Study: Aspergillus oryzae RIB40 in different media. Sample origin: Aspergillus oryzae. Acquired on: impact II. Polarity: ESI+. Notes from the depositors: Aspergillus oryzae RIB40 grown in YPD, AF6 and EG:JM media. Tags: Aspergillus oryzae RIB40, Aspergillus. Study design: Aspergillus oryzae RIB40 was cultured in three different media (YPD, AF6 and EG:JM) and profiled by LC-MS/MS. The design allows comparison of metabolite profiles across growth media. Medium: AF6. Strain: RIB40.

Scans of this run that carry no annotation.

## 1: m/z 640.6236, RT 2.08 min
[119.0292]=140,[128.0874]=99,[133.0444]=145,[155.1187]=148,[178.9945]=143,[186.1727]=122,[241.2297]=113,[281.2613]=138,[311.3094]=999,[312.3133]=145,[329.3226]=469,[331.3027]=111,[372.3180]=127,[387.3063]=116,[405.3198]=126,[507.3152]=234,[605.4286]=267,[606.4238]=301

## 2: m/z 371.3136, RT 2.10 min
[128.9614]=590,[132.8944]=590,[171.0048]=556,[191.9182]=636,[196.9328]=601,[198.8731]=738,[202.9530]=999,[204.0195]=795,[247.0087]=760,[258.8596]=681,[266.9969]=556,[283.0043]=704,[287.0080]=579,[287.8563]=704,[288.8530]=590,[297.8631]=590,[301.7950]=659,[304.7705]=783

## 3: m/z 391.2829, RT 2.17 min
[107.0775]=244,[136.0306]=221,[139.1035]=267,[149.0168]=999,[196.0907]=212,[197.9722]=212,[199.1421]=244,[217.9451]=235,[227.8303]=212,[230.9170]=290,[241.0419]=230,[248.9448]=285,[286.8228]=267,[287.8488]=221,[291.9263]=226,[300.3214]=226,[310.8463]=216,[325.9453]=258

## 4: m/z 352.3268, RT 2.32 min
[136.9916]=999,[147.1062]=734,[148.9273]=607,[164.9938]=847,[181.9520]=670,[186.1674]=569,[211.1383]=607,[212.8721]=607,[220.8597]=607,[224.0609]=936,[234.1057]=670,[278.8919]=683,[279.8162]=594,[280.1281]=721,[283.8842]=860,[294.8839]=658,[297.1263]=809,[314.8609]=746

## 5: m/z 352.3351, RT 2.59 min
[127.0874]=86,[157.1342]=55,[171.1515]=39,[185.1656]=63,[199.1822]=39,[213.1975]=68,[227.2143]=76,[241.2301]=70,[245.2232]=35,[255.2464]=46,[309.2958]=46,[311.3094]=999,[312.3122]=370,[313.3109]=46,[329.3205]=812,[330.3221]=225,[331.3191]=45,[352.3359]=367

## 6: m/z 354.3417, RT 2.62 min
[113.0720]=101,[127.0866]=409,[143.1180]=169,[157.1345]=167,[171.1514]=97,[183.1496]=87,[185.1667]=106,[189.1612]=94,[199.1822]=181,[213.1988]=159,[227.2144]=232,[241.2299]=282,[259.2398]=90,[311.3091]=999,[312.3117]=364,[329.3195]=840,[330.3243]=184,[352.3383]=132

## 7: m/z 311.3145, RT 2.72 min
[127.0311]=293,[149.9325]=325,[150.9300]=293,[163.0701]=437,[164.8967]=300,[165.8665]=368,[166.8962]=531,[196.8531]=325,[207.8889]=287,[216.0402]=362,[218.8539]=368,[222.8898]=319,[223.8833]=325,[237.8694]=300,[239.8874]=312,[251.8185]=343,[256.2601]=999,[259.8353]=275

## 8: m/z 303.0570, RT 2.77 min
[142.9723]=378,[172.8565]=756,[217.8551]=810,[223.0144]=513,[243.9225]=378,[246.7881]=520,[247.0220]=371,[247.2410]=432,[250.8894]=385,[260.8539]=554,[262.8540]=857,[282.2754]=999,[283.1037]=472,[283.1753]=432,[284.1115]=419,[284.2912]=857,[284.9976]=432,[287.2337]=398

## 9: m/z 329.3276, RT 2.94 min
[137.9558]=329,[158.9378]=348,[176.9696]=335,[178.1368]=381,[187.9966]=368,[188.8617]=493,[188.8768]=315,[202.9597]=329,[203.9080]=375,[223.0597]=421,[233.8748]=421,[242.2317]=401,[250.0175]=408,[254.8619]=329,[259.8422]=329,[268.8839]=329,[285.2744]=999,[288.1271]=329

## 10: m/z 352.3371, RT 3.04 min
[127.0881]=999,[161.9935]=555,[185.1669]=522,[196.9371]=511,[197.1669]=522,[227.1931]=500,[239.8605]=621,[240.9882]=533,[245.2230]=588,[254.8185]=488,[257.2319]=666,[260.8235]=599,[277.9851]=533,[285.8466]=522,[290.0958]=644,[296.2017]=500,[296.8996]=544,[336.8912]=533

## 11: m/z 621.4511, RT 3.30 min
[156.0813]=360,[157.0916]=465,[157.1346]=999,[169.1338]=285,[187.1497]=292,[194.9911]=484,[228.1166]=360,[256.8784]=298,[277.1076]=472,[296.0996]=348,[352.9400]=292,[404.1273]=316,[424.7213]=329,[507.3176]=329,[524.9445]=323,[562.6998]=354,[606.4211]=552,[608.1146]=360

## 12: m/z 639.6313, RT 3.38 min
[149.0373]=33,[311.3093]=156,[312.3151]=32,[329.3188]=46,[330.3240]=44,[347.9708]=37,[371.3172]=42,[387.3055]=31,[402.0183]=26,[507.3151]=67,[508.3197]=29,[509.3155]=44,[560.1617]=23,[605.4257]=151,[606.4271]=82,[607.4274]=50,[608.4248]=48,[639.6281]=999

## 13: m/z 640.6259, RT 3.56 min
[133.0434]=394,[134.0451]=177,[153.1571]=249,[157.1353]=195,[185.1672]=249,[217.0943]=179,[251.2755]=169,[259.2418]=249,[268.2444]=238,[273.2560]=201,[295.2761]=220,[311.3106]=999,[316.8316]=155,[329.3193]=536,[487.0454]=179,[507.3181]=321,[560.6434]=155,[605.4251]=410

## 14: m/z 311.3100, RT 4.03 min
[133.0940]=475,[135.1087]=443,[146.0966]=435,[149.0202]=596,[164.8671]=999,[171.0377]=459,[171.8732]=500,[171.9427]=403,[172.8564]=717,[178.0006]=435,[184.1005]=467,[184.8593]=419,[194.8575]=403,[209.8680]=644,[229.9155]=508,[243.8828]=540,[256.2608]=733,[308.2322]=491

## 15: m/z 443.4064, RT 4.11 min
[137.0997]=314,[143.1170]=348,[181.9382]=297,[188.8708]=280,[195.9869]=394,[199.0274]=320,[211.1400]=999,[215.1099]=325,[215.2037]=320,[221.0435]=308,[223.1815]=308,[233.0376]=365,[256.9452]=377,[260.8853]=303,[280.8438]=297,[308.0673]=394,[336.8537]=325,[348.2657]=325

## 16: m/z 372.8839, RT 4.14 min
[144.0825]=120,[211.1385]=395,[227.1241]=724,[253.9949]=999,[254.9955]=166,[262.0181]=122,[264.0508]=213,[272.0190]=129,[309.1966]=123,[328.0692]=322,[329.0708]=258,[331.1104]=135,[336.0030]=221,[346.0779]=166,[352.0676]=174,[354.0170]=170,[356.0661]=142,[361.8774]=127

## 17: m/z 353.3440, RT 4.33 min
[127.0877]=144,[157.1345]=229,[167.1732]=93,[171.1515]=155,[185.1662]=194,[199.1814]=123,[227.2144]=157,[228.2178]=113,[231.2094]=101,[241.2293]=193,[255.2432]=185,[259.2411]=175,[283.2792]=97,[309.2941]=211,[311.3101]=999,[312.3134]=187,[329.3205]=570,[330.3240]=321

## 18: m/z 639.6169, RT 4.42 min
[211.1387]=211,[311.3094]=985,[312.3092]=468,[329.3193]=674,[330.3274]=188,[371.3137]=394,[387.3111]=283,[405.3224]=300,[507.3178]=859,[508.3191]=665,[509.3112]=260,[525.3273]=203,[598.4792]=260,[605.4263]=996,[606.4286]=999,[607.4263]=491,[608.4380]=208,[615.1356]=211

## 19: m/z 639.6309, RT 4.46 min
[311.3101]=50,[312.3126]=31,[329.3217]=97,[370.1878]=25,[371.3126]=59,[386.9678]=21,[507.3174]=113,[508.3180]=48,[509.3160]=53,[526.3328]=21,[573.4937]=23,[578.6904]=22,[605.4263]=129,[606.4283]=120,[607.4288]=55,[623.4393]=28,[627.0459]=22,[639.6275]=999

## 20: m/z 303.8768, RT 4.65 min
[169.1157]=433,[172.8738]=662,[204.9287]=999,[227.1970]=732,[242.1266]=395,[247.2357]=382,[248.2411]=554,[258.8798]=471,[262.0269]=458,[262.8544]=458,[265.0648]=375,[265.2470]=649,[271.1159]=566,[279.0243]=395,[284.1478]=356,[284.8388]=375,[285.2975]=445,[286.1629]=516

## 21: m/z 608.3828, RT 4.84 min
[211.1358]=620,[211.9646]=343,[242.0367]=367,[254.9989]=396,[268.0172]=355,[289.1450]=325,[291.8538]=367,[299.0918]=367,[305.8383]=319,[307.1285]=355,[320.1598]=999,[321.1608]=473,[355.0649]=414,[361.7245]=372,[369.9889]=597,[394.1613]=431,[399.9658]=325,[507.2044]=349

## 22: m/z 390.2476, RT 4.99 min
[149.0169]=999,[167.0254]=119,[172.1274]=119,[192.0628]=142,[209.9738]=128,[213.1415]=128,[221.0789]=133,[222.8149]=123,[226.8704]=123,[231.8811]=138,[233.1212]=133,[236.1446]=354,[249.1555]=159,[262.8644]=130,[267.8045]=130,[268.1041]=121,[269.9154]=119,[283.0800]=195

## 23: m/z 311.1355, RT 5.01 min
[114.0368]=50,[119.0431]=138,[120.0750]=930,[130.0573]=60,[136.0691]=999,[137.0732]=200,[146.0532]=341,[147.0619]=63,[148.0707]=58,[152.9957]=50,[177.0955]=154,[193.0968]=87,[205.0913]=140,[221.0923]=59,[236.1013]=73,[238.1179]=610,[239.1211]=155,[256.2618]=115

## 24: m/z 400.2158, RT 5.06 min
[161.0755]=122,[177.1066]=222,[191.0661]=199,[196.1205]=122,[205.1036]=149,[235.1145]=143,[249.1283]=201,[263.1417]=141,[283.1719]=365,[283.8234]=143,[299.0569]=124,[327.1977]=956,[355.1934]=980,[356.1952]=213,[381.1777]=162,[383.2217]=203,[398.1614]=141,[400.2160]=999

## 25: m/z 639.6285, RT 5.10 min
[119.0292]=635,[120.0273]=607,[133.0799]=308,[134.0430]=294,[149.0385]=360,[178.9965]=364,[231.2088]=355,[238.1205]=299,[311.3113]=999,[329.3239]=831,[330.3239]=556,[331.2986]=439,[369.2272]=308,[422.0630]=299,[507.3171]=345,[508.3188]=415,[605.4242]=458,[639.6307]=649

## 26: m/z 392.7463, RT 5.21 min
[149.0168]=999,[157.9595]=182,[161.0931]=206,[167.0280]=267,[177.1049]=194,[266.8787]=176,[295.2579]=179,[299.9887]=206,[309.2105]=361,[309.9337]=191,[310.1554]=203,[311.1616]=206,[327.9467]=392,[329.1728]=176,[349.0370]=191,[352.9637]=185,[364.3270]=176,[391.1710]=203

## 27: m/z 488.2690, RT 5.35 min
[216.7918]=196,[242.0750]=190,[243.0833]=662,[245.1237]=202,[266.2215]=247,[320.8629]=599,[334.8792]=674,[336.8736]=205,[338.8749]=999,[352.8909]=520,[356.8860]=262,[358.1606]=202,[360.8957]=202,[370.8973]=409,[404.9632]=316,[405.9567]=220,[410.0787]=199,[414.8377]=190

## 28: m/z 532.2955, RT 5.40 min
[133.0789]=364,[156.9272]=370,[177.1071]=999,[194.1067]=317,[203.9899]=329,[205.1008]=605,[256.2625]=329,[274.9136]=353,[283.1690]=494,[313.8897]=317,[320.9014]=311,[320.9710]=394,[337.1792]=452,[378.9772]=523,[398.9673]=341,[419.8079]=317,[438.8308]=359,[477.8593]=317

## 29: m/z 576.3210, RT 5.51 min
[133.0776]=208,[159.1493]=164,[161.0726]=529,[177.1073]=217,[205.1012]=999,[210.0811]=217,[213.0838]=161,[221.1343]=359,[264.1364]=161,[265.8914]=176,[290.9389]=176,[359.1857]=221,[369.2390]=164,[385.8435]=167,[413.7500]=176,[438.9530]=180,[449.2328]=164,[456.8285]=230

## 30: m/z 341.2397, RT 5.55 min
[122.0992]=103,[126.0841]=103,[143.0779]=115,[149.1084]=107,[154.1162]=999,[157.0919]=99,[171.1439]=122,[176.9214]=107,[183.1107]=99,[192.0196]=120,[194.9357]=103,[195.0030]=101,[204.1797]=113,[229.9194]=99,[235.1056]=105,[238.1008]=101,[276.1555]=99,[317.8576]=115
